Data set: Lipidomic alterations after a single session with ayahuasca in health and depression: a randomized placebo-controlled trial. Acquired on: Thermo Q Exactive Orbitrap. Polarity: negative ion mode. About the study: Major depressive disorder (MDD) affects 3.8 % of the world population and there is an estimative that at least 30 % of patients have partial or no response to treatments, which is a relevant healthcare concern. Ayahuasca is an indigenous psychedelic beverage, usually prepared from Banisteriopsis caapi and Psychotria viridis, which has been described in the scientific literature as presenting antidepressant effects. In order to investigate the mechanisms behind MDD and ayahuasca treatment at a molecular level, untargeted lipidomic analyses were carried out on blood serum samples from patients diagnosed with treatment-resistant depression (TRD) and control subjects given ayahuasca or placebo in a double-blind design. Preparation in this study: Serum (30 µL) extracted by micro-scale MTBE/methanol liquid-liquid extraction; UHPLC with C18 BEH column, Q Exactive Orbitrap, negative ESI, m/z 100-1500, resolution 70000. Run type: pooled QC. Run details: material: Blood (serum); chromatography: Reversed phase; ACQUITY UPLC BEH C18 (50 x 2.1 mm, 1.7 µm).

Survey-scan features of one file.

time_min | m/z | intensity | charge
12.53 | 302.999 | 1.9e5 | -
12.53 | 498.170 | 1.6e5 | -
12.54 | 457.999 | 1.8e5 | -
12.55 | 450.198 | 2.8e5 | -
12.55 | 131.071 | 2.2e5 | -
12.55 | 180.067 | 1.5e5 | -
12.56 | 283.119 | 2.5e5 | -
12.56 | 353.216 | 1.8e5 | -
12.57 | 519.149 | 2.4e5 | -
12.57 | 214.109 | 2.3e5 | -
12.57 | 159.976 | 1.7e5 | -
12.59 | 327.191 | 3.7e5 | -
12.59 | 135.045 | 2.3e5 | -
12.59 | 282.252 | 2.2e5 | -
12.59 | 315.254 | 1.7e5 | -
12.59 | 299.113 | 1.6e5 | -
12.60 | 483.173 | 2.3e5 | -
12.60 | 501.307 | 2.2e5 | -
12.60 | 489.191 | 2.0e5 | -
12.60 | 471.260 | 1.9e5 | -
12.61 | 418.216 | 2.5e5 | -
12.61 | 455.206 | 2.2e5 | -
12.61 | 465.227 | 2.1e5 | -
12.61 | 353.306 | 2.0e5 | -
12.61 | 261.171 | 1.9e5 | -
12.61 | 369.264 | 1.8e5 | -
12.61 | 203.983 | 1.6e5 | -
12.62 | 469.158 | 2.0e5 | -
12.62 | 280.979 | 1.9e5 | -
12.62 | 438.198 | 1.7e5 | -
12.64 | 153.023 | 2.2e5 | -
12.65 | 423.421 | 2.0e5 | -
12.65 | 267.233 | 2.0e5 | -
12.65 | 141.092 | 1.6e5 | -
12.65 | 128.035 | 1.5e5 | -
12.66 | 323.127 | 2.3e5 | -
12.66 | 279.164 | 2.1e5 | -
12.66 | 362.982 | 1.5e5 | -
12.66 | 363.122 | 1.5e5 | -
12.67 | 360.017 | 2.7e5 | -
12.67 | 385.223 | 2.4e5 | -
12.67 | 257.239 | 1.9e5 | -
12.67 | 339.121 | 1.8e5 | -
12.67 | 215.010 | 1.8e5 | -
12.68 | 285.135 | 3.9e5 | -
12.68 | 229.181 | 2.9e5 | -
12.68 | 687.572 | 2.2e5 | -
12.68 | 385.260 | 2.1e5 | -
12.68 | 409.332 | 2.1e5 | -
12.68 | 436.182 | 2.0e5 | -
12.68 | 508.240 | 1.9e5 | -
12.68 | 197.963 | 1.9e5 | -
12.68 | 369.168 | 1.8e5 | -
12.68 | 329.197 | 1.8e5 | -
12.68 | 475.175 | 1.7e5 | -
12.68 | 531.317 | 1.7e5 | -
12.68 | 387.239 | 1.6e5 | -
12.68 | 275.114 | 1.4e5 | -
12.70 | 307.096 | 3.7e5 | -
12.70 | 445.208 | 2.3e5 | -
12.70 | 422.302 | 2.3e5 | -
12.70 | 509.355 | 2.0e5 | -
12.70 | 465.190 | 2.0e5 | -
12.70 | 501.307 | 1.9e5 | -
12.70 | 447.035 | 1.9e5 | -
12.70 | 391.234 | 1.9e5 | -
12.70 | 206.155 | 1.9e5 | -
12.70 | 425.276 | 1.9e5 | -
12.70 | 287.994 | 1.8e5 | -
12.70 | 409.405 | 1.6e5 | -
12.70 | 309.153 | 1.6e5 | -
12.70 | 243.197 | 1.6e5 | -
12.71 | 325.106 | 2.2e5 | -
12.71 | 341.223 | 2.0e5 | -
12.71 | 172.106 | 1.8e5 | -
12.71 | 182.950 | 1.6e5 | -
12.72 | 320.110 | 2.4e5 | -
12.72 | 311.223 | 2.4e5 | -
12.72 | 183.103 | 2.2e5 | -
12.73 | 343.037 | 2.4e5 | -
12.73 | 397.332 | 2.1e5 | -
12.73 | 341.160 | 1.7e5 | -
12.74 | 509.252 | 2.4e5 | -
12.74 | 494.224 | 2.3e5 | -
12.74 | 351.158 | 2.3e5 | -
12.74 | 284.991 | 2.2e5 | -
12.74 | 343.140 | 2.1e5 | -
12.74 | 291.145 | 2.0e5 | -
12.74 | 253.144 | 1.9e5 | -
12.74 | 397.245 | 1.9e5 | -
12.74 | 670.573 | 1.8e5 | -
12.74 | 357.156 | 1.5e5 | -
12.76 | 483.173 | 1.7e5 | -
12.76 | 415.174 | 1.6e5 | -
12.76 | 297.111 | 1.6e5 | -
12.77 | 349.142 | 3.4e5 | -
12.77 | 197.082 | 2.5e5 | -
12.77 | 201.150 | 1.6e5 | -
12.78 | 217.014 | 2.6e5 | -
12.78 | 353.306 | 1.8e5 | -
